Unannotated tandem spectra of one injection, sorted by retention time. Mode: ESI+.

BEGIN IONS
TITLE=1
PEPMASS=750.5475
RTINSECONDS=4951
361.328 21
364.328 28
387.428 15
390.333 100
392.445 8
609.747 12
626.825 31
707.715 11
732.725 22
END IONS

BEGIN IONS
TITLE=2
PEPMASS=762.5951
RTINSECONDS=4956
184.005 100
185.006 13
186.060 8
621.584 11
719.638 4
744.668 7
745.717 5
END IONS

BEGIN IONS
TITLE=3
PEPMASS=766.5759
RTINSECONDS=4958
184.028 49
495.607 5
526.486 6
625.629 100
707.690 60
723.666 10
749.848 4
END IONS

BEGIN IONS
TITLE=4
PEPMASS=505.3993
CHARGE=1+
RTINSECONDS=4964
209.015 9
319.279 9
384.342 10
418.330 10
445.349 32
446.468 19
447.328 10
462.238 14
463.359 16
469.363 10
470.455 10
487.505 100
488.487 39
497.133 53
END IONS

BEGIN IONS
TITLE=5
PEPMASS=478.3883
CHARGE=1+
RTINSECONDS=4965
162.999 8
288.241 8
337.323 24
352.257 10
393.226 9
418.247 36
419.307 47
420.316 26
421.372 12
435.316 11
436.341 19
446.690 13
460.472 100
461.458 78
END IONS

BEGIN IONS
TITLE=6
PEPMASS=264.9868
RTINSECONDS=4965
221.993 8
222.977 100
223.978 69
224.979 27
264.987 72
END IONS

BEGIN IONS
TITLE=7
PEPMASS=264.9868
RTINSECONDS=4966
120.982 11
123.083 10
133.060 16
177.138 11
181.005 16
191.232 13
205.056 13
207.230 8
219.188 11
223.118 14
244.927 10
246.209 11
247.221 100
248.094 20
END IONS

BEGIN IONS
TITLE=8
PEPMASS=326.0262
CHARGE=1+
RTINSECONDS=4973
123.129 15
181.219 7
195.181 7
207.044 6
223.164 5
227.214 5
254.250 4
266.028 100
267.178 34
283.214 5
284.314 11
291.329 7
308.269 49
309.275 22
END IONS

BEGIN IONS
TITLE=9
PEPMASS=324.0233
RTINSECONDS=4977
178.145 8
179.133 14
207.265 7
253.089 9
261.279 12
264.079 100
265.127 36
266.201 30
277.107 7
280.307 10
289.302 13
296.281 10
305.334 21
307.377 41
END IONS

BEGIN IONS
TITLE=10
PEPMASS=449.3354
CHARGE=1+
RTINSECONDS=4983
85.109 14
141.000 42
142.046 18
142.994 13
179.076 20
289.209 15
290.068 24
291.157 32
309.263 23
389.380 39
391.476 20
407.377 21
428.838 15
431.342 100
END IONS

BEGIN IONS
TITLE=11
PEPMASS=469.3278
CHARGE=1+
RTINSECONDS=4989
170.971 5
329.262 100
330.284 7
385.215 5
407.455 5
409.318 45
410.331 9
411.481 9
427.409 7
430.456 13
433.285 7
439.758 10
451.457 66
452.468 68
END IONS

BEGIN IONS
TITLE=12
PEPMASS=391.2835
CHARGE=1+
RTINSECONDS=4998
71.069 9
113.087 23
148.929 100
166.967 21
261.053 13
279.130 83
373.381 4
END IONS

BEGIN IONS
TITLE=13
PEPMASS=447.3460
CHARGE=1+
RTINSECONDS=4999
85.053 28
99.068 21
141.044 88
148.965 7
287.687 4
289.118 100
307.182 41
429.401 6
END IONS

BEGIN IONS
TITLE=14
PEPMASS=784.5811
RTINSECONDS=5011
184.053 100
184.956 4
601.674 11
724.734 15
725.687 91
726.779 4
766.821 4
767.766 7
END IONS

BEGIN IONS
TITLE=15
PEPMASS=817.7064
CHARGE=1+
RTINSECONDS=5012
184.032 100
185.043 28
185.998 9
676.714 11
694.010 5
694.723 7
757.608 8
758.671 79
774.735 7
799.984 24
800.833 4
END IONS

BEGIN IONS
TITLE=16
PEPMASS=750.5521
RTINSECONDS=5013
184.005 4
361.389 22
364.250 31
387.306 12
390.326 100
392.402 6
609.695 8
626.696 35
707.704 8
732.734 25
END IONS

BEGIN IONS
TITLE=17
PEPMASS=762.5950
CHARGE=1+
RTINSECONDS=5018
184.041 100
185.035 17
378.425 5
621.776 16
638.909 5
719.726 15
744.982 9
END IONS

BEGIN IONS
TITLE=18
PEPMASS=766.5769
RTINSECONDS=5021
184.043 50
526.478 8
625.674 100
707.585 62
708.515 6
723.712 14
748.517 4
749.611 9
END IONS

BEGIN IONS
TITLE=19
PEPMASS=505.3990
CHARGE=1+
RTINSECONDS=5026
109.040 5
227.193 6
347.173 5
359.405 5
393.109 5
423.493 5
425.363 6
429.321 10
445.366 18
447.420 29
459.668 17
487.514 100
489.412 5
496.984 10
END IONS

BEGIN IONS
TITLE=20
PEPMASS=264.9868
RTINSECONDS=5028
221.993 8
222.977 100
223.978 69
224.979 26
264.987 70
END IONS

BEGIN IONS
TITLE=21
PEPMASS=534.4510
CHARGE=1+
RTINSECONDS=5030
340.413 12
447.492 13
449.431 14
472.446 17
474.374 33
475.281 52
476.147 21
477.300 28
493.083 17
499.534 24
504.536 15
507.005 13
516.488 100
517.556 83
END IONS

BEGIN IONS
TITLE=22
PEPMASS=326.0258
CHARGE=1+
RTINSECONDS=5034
181.035 12
210.245 6
211.023 7
241.261 6
249.165 6
265.948 100
267.122 54
268.170 7
273.310 7
281.265 6
291.300 6
307.293 15
308.356 52
309.352 17
END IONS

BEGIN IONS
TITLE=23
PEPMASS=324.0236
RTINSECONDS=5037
222.977 20
264.003 44
264.987 100
END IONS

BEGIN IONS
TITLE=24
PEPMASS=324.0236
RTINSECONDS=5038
77.889 7
179.181 16
180.136 20
226.903 8
243.157 7
261.233 20
264.213 37
265.148 56
266.302 8
279.291 10
288.305 16
292.283 8
306.289 100
307.283 49
END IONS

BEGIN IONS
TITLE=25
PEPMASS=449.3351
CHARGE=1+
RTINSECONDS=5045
141.154 50
142.106 58
289.353 28
290.356 53
291.246 44
308.201 27
309.323 27
389.470 16
391.371 80
407.355 15
430.826 14
431.500 100
432.484 19
433.241 16
END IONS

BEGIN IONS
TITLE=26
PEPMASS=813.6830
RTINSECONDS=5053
183.994 100
673.625 19
753.692 10
754.624 19
755.679 9
771.610 15
795.891 26
END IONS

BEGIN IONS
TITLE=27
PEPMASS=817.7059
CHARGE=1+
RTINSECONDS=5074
183.988 100
184.942 31
186.023 7
676.763 17
687.532 4
693.812 5
757.656 17
758.681 75
759.586 6
774.581 14
799.881 43
800.790 4
END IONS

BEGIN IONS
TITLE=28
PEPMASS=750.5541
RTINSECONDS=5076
184.066 7
361.295 20
364.294 30
365.331 7
387.447 7
390.341 100
609.657 12
626.738 35
690.709 5
707.768 8
732.875 19
END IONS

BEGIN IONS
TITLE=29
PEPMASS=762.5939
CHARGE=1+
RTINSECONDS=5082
183.988 100
185.075 20
185.964 8
378.374 7
506.604 5
621.625 13
719.667 12
744.747 8
745.801 7
END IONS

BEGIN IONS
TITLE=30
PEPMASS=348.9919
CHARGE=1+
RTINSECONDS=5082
95.085 79
108.900 67
112.075 100
123.117 71
124.922 63
129.106 55
137.967 60
205.965 57
229.053 55
264.983 76
267.229 63
325.404 56
END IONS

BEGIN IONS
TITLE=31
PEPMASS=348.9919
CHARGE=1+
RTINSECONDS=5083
179.043 10
195.225 18
231.119 8
235.261 18
263.330 7
277.212 13
289.261 15
303.278 31
304.253 8
305.330 23
307.037 11
309.066 9
331.234 100
332.196 9
END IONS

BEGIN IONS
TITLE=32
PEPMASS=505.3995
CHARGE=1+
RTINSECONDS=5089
241.180 6
361.292 5
375.222 8
393.390 12
419.984 7
437.440 7
445.391 15
446.281 9
447.302 17
468.830 6
469.790 10
487.455 100
488.421 20
497.113 37
END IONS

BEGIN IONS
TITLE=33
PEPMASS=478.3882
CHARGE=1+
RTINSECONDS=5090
274.906 17
308.265 11
349.359 13
374.379 10
405.439 11
406.669 12
415.136 12
417.293 11
418.409 48
419.412 62
420.423 30
436.436 11
460.312 100
461.525 93
END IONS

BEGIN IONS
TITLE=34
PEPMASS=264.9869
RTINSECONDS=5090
221.992 8
222.977 100
223.978 74
224.979 27
264.987 74
END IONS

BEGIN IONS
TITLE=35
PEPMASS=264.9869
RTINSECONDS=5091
133.070 30
135.116 9
137.036 9
163.158 9
173.061 8
177.222 12
181.207 10
205.162 9
207.142 9
222.088 11
223.154 15
229.224 32
237.262 11
247.298 100
END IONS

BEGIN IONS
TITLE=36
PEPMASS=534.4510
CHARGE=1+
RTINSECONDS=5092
348.219 12
447.417 17
449.520 11
474.041 31
475.258 29
476.453 32
477.378 10
491.959 14
492.996 16
499.570 10
504.498 15
516.574 100
517.485 78
525.252 20
END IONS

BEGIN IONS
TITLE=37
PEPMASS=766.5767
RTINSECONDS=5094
184.031 63
495.667 5
526.495 6
625.663 100
707.677 73
708.577 8
723.645 15
748.905 7
749.750 10
END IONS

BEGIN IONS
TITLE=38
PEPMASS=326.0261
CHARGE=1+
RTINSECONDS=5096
123.062 6
159.173 10
182.046 8
207.250 12
226.221 13
241.164 6
256.209 6
266.087 100
267.128 56
268.215 6
285.333 19
289.335 14
298.254 15
307.280 25
END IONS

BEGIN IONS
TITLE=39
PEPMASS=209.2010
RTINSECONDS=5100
86.093 5
138.173 6
139.097 5
149.129 15
161.116 5
163.133 6
166.204 9
167.029 24
168.016 16
176.978 5
182.200 13
191.127 100
END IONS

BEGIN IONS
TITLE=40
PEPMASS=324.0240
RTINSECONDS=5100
222.977 45
264.003 42
264.987 100
END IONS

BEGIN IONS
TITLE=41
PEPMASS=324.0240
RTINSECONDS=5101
111.011 30
179.128 20
212.148 20
235.805 20
264.179 80
265.067 56
266.092 54
278.215 30
281.092 42
287.351 20
288.313 24
292.216 25
306.285 100
307.227 60
END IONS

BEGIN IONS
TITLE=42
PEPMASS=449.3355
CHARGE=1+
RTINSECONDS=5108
142.170 56
289.347 32
290.303 76
291.241 88
308.327 19
309.346 47
365.425 16
389.372 72
390.190 21
391.336 52
413.443 24
419.269 25
431.491 100
440.669 25
END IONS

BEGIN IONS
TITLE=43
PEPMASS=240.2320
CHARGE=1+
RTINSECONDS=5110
86.110 50
150.153 6
154.046 5
166.127 8
169.178 23
179.094 5
180.223 46
180.997 89
181.982 100
198.161 28
212.248 11
223.045 38
END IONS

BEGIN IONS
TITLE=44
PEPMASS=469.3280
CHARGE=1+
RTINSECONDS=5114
171.030 11
329.309 100
330.322 7
409.408 23
410.438 8
411.410 6
430.474 4
431.367 6
433.347 7
439.764 11
451.490 37
452.493 69
460.416 5
461.317 6
END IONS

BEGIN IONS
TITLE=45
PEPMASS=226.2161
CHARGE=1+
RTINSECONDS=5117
97.078 15
136.105 15
140.104 17
141.066 26
163.150 12
166.094 100
180.199 13
180.985 13
182.221 14
184.997 35
197.128 19
198.188 22
208.114 85
209.127 27
END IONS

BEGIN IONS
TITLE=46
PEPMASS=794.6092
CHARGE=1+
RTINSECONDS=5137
183.995 27
521.574 7
523.577 9
526.429 4
549.556 7
653.648 100
735.716 57
736.728 4
END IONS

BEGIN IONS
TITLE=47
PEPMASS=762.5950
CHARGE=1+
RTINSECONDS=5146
183.990 100
185.059 12
185.996 6
621.663 10
719.485 8
720.678 6
744.990 6
745.774 7
END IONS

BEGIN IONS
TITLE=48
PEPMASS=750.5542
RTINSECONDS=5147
361.356 16
364.280 26
387.369 15
390.355 100
392.418 14
609.710 14
626.747 34
707.755 13
732.718 20
END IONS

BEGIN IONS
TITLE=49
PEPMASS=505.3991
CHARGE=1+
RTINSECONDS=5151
255.211 9
323.304 10
349.248 12
417.513 9
419.669 11
429.288 9
445.237 37
447.443 26
459.363 10
461.493 13
463.247 15
487.493 100
488.542 42
497.193 35
END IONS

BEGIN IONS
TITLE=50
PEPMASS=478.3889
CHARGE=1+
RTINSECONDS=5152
335.116 18
393.093 36
405.360 18
418.472 52
420.370 51
421.274 43
432.910 20
434.348 24
435.256 25
437.405 25
442.380 30
443.453 23
460.422 100
461.364 76
END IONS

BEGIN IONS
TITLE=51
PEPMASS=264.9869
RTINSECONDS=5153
221.993 8
222.977 100
223.978 72
224.979 29
264.987 72
END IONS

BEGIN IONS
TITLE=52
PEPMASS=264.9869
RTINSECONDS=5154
123.067 12
133.070 36
149.143 10
151.127 8
166.112 10
181.038 12
193.033 5
204.841 8
207.081 6
219.144 9
223.147 7
229.119 12
237.245 6
247.243 100
END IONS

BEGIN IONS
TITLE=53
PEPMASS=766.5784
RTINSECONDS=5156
183.988 52
495.510 7
526.471 6
625.606 100
707.575 83
708.618 5
723.539 13
748.753 6
749.722 5
END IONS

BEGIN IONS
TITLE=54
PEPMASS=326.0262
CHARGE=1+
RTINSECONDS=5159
177.222 7
179.867 6
208.972 9
250.299 5
251.216 6
265.213 11
266.070 100
267.190 26
268.198 6
284.339 8
290.294 8
291.268 8
308.316 38
309.288 34
END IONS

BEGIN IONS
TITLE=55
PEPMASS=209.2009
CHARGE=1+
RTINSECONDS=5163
147.126 7
149.081 44
153.166 7
167.015 8
168.003 10
182.203 10
191.204 100
192.125 9
END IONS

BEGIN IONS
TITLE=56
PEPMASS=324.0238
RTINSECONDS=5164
80.996 7
179.948 8
195.103 6
235.134 5
264.118 87
265.100 34
266.144 22
281.196 4
282.089 27
289.256 10
305.226 48
306.335 100
307.262 42
END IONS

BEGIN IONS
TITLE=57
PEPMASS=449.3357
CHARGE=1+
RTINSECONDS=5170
85.048 14
141.140 32
289.328 15
290.259 50
291.212 52
309.334 13
365.128 8
369.405 9
389.322 24
391.286 34
406.727 9
407.459 14
419.899 9
431.510 100
END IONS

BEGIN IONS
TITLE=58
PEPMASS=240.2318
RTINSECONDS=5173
71.083 12
72.003 9
141.006 10
151.035 9
156.115 11
166.118 14
180.001 15
181.041 100
182.001 82
194.178 8
199.102 9
205.199 18
222.155 63
223.245 18
END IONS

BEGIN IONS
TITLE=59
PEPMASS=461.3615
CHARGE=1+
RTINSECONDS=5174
99.113 51
141.102 77
155.088 86
288.696 22
289.304 100
303.287 95
307.339 54
321.326 49
387.359 14
401.403 29
403.338 54
425.453 18
443.438 77
444.397 18
END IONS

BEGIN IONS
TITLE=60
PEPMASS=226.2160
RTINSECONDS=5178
86.122 66
110.022 10
138.016 8
140.067 13
155.187 12
162.932 17
166.110 100
167.190 24
180.110 32
181.128 9
182.115 8
183.194 12
190.109 9
208.147 70
END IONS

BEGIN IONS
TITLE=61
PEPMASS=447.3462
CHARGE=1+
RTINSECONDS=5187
85.091 25
99.080 18
141.109 86
149.006 7
289.151 100
307.226 37
429.409 4
END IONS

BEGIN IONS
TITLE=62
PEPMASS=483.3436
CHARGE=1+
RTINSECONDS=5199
329.245 42
343.327 20
351.288 15
381.345 15
395.445 14
398.261 14
423.275 49
424.219 24
425.410 37
437.521 15
448.184 13
465.477 100
466.495 90
475.107 32
END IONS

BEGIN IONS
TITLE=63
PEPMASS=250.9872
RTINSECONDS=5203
223.977 17
241.988 92
250.988 100
END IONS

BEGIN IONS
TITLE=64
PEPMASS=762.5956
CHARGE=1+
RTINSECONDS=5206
183.976 100
184.971 17
186.018 8
378.318 6
621.707 19
702.582 5
719.735 9
744.690 11
745.697 11
END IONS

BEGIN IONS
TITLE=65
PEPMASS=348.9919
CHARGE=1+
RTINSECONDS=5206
111.109 58
119.084 55
140.988 61
166.833 64
218.050 48
279.000 55
288.985 100
END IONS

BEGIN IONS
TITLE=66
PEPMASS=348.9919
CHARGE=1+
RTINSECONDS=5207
163.182 9
195.177 10
208.157 7
233.166 8
235.248 11
263.830 8
289.192 32
303.299 12
306.160 11
313.388 16
330.327 19
331.313 100
332.358 25
340.272 16
END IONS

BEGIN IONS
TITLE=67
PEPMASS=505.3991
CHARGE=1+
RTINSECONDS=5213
347.225 9
385.459 7
418.232 9
420.374 13
443.762 8
445.384 16
446.351 8
447.312 13
459.386 9
469.482 9
474.972 10
487.462 100
488.432 25
497.141 25
END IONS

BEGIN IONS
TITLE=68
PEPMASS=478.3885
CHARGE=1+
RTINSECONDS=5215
123.119 6
358.373 6
373.255 10
374.396 7
396.297 7
405.224 7
420.317 20
421.396 14
433.415 16
443.417 18
446.425 7
460.451 100
461.556 40
469.366 15
END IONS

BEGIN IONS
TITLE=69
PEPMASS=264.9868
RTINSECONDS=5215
221.993 8
222.977 100
223.978 71
224.979 27
264.987 71
END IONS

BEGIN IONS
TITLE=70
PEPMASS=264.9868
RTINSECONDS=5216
111.103 14
132.146 32
133.100 48
134.130 14
148.951 24
181.058 31
191.178 11
205.102 18
209.078 14
219.070 17
229.205 24
246.223 26
247.192 100
248.095 16
END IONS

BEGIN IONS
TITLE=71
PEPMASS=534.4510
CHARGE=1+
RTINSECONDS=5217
296.267 21
339.283 19
369.302 19
439.381 20
452.489 24
474.352 100
475.261 49
476.516 48
488.118 38
488.959 21
490.438 30
499.372 21
517.529 94
525.395 32
END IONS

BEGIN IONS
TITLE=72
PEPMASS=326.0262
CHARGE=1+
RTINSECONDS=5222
95.064 9
181.129 21
183.180 6
237.082 11
238.250 6
251.275 16
266.028 100
266.995 52
273.263 8
282.329 10
289.340 7
291.361 13
308.217 33
309.276 42
END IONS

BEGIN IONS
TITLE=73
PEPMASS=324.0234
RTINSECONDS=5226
222.977 19
264.003 43
264.987 100
END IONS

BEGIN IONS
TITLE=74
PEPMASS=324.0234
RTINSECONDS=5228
170.165 11
179.067 9
180.980 10
240.118 14
260.255 9
263.246 26
264.125 100
265.011 80
266.319 18
268.323 10
279.878 36
281.151 12
306.283 89
307.322 39
END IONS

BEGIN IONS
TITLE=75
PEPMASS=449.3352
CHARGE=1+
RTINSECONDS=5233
141.043 31
142.123 27
290.217 28
291.287 39
308.296 19
309.243 13
361.261 11
389.317 13
390.306 11
391.373 21
419.328 15
431.424 100
432.355 19
433.366 13
END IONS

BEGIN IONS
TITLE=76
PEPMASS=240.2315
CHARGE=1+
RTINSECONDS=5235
86.107 46
123.096 8
152.167 7
154.908 15
166.022 12
179.157 21
180.129 43
180.994 100
181.983 95
199.090 10
200.050 12
212.049 10
222.197 53
223.213 22
END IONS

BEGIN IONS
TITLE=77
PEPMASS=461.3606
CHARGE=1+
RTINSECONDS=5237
99.069 50
141.089 100
148.937 22
155.060 76
289.294 88
303.238 100
307.267 62
321.245 51
401.356 30
402.220 18
403.357 40
443.453 94
444.434 19
452.789 23
END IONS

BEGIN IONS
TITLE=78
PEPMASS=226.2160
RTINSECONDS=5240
72.034 34
86.060 45
93.945 10
100.113 10
137.045 12
141.050 19
166.027 54
180.049 14
180.954 9
182.091 12
184.198 31
185.076 10
208.138 100
209.127 62
END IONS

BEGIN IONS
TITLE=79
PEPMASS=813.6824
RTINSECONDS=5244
184.024 100
673.726 15
753.811 10
754.751 20
755.772 14
771.802 11
795.801 22
END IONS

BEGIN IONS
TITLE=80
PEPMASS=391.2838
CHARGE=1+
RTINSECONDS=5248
71.072 12
113.055 29
148.990 100
167.003 21
261.161 11
279.166 98
373.457 8
END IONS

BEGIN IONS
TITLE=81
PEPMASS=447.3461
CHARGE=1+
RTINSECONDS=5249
85.109 26
99.091 24
141.021 87
148.958 8
289.161 100
307.167 36
429.384 5
END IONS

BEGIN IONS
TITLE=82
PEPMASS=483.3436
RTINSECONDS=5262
227.167 17
329.349 21
343.316 26
351.326 8
395.441 8
398.276 9
399.261 15
409.339 9
423.398 27
426.283 9
448.480 9
465.402 100
466.485 73
475.089 15
END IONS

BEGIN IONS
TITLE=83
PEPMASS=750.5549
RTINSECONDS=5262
146.982 15
164.007 7
184.073 81
185.076 14
203.179 12
269.222 10
359.256 10
361.273 100
364.260 10
386.275 8
387.288 55
390.277 28
626.584 84
707.497 13
END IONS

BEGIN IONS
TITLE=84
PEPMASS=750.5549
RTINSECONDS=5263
184.080 7
361.369 26
364.267 34
365.444 6
387.340 16
390.336 100
392.446 9
609.741 12
626.729 58
707.695 12
732.769 22
END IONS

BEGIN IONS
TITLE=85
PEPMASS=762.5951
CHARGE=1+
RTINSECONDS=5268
184.031 100
184.993 14
186.109 9
621.751 11
638.747 5
719.681 7
744.975 11
745.828 6
END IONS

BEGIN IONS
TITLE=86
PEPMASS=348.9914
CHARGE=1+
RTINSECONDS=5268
97.100 89
112.076 75
276.706 73
288.984 100
END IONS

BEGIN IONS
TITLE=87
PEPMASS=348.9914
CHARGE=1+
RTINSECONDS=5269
135.054 12
149.054 10
163.026 9
167.096 12
247.230 29
255.108 10
261.304 16
289.129 23
291.204 20
317.313 12
321.364 25
330.346 25
331.366 100
340.303 17
END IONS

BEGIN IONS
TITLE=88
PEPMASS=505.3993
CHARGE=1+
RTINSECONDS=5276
297.293 28
375.339 26
420.309 21
427.092 37
442.263 20
445.487 100
446.820 42
447.512 84
449.436 22
462.670 35
473.489 22
488.491 82
489.692 30
496.960 66
END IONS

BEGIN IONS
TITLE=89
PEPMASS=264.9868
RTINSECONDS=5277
221.993 9
222.977 100
223.978 75
224.979 28
264.987 71
END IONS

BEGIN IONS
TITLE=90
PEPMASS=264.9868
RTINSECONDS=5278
132.136 10
135.155 11
149.893 7
159.083 7
161.074 5
169.070 5
181.052 15
191.206 7
195.126 11
206.213 5
207.108 13
219.198 9
247.201 100
248.141 7
END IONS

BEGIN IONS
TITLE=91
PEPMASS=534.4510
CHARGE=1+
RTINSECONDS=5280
269.930 10
331.265 9
404.447 11
449.164 13
452.500 16
471.415 11
474.450 25
475.433 28
476.416 24
490.270 12
499.417 13
515.673 9
516.538 100
517.446 49
END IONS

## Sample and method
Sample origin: Papio anubis
Acquired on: LTQ Orbitrap Velos (Thermo Scientific)
Study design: Study of how moderate maternal nutrient restriction causing intrauterine growth restriction affects fetal baboon cardiac tissue. Lipidomics of fetal heart tissue was done, with fetuses from control-fed or 70% diet-restricted mothers.
Material: fetal cardiac tissue
Project: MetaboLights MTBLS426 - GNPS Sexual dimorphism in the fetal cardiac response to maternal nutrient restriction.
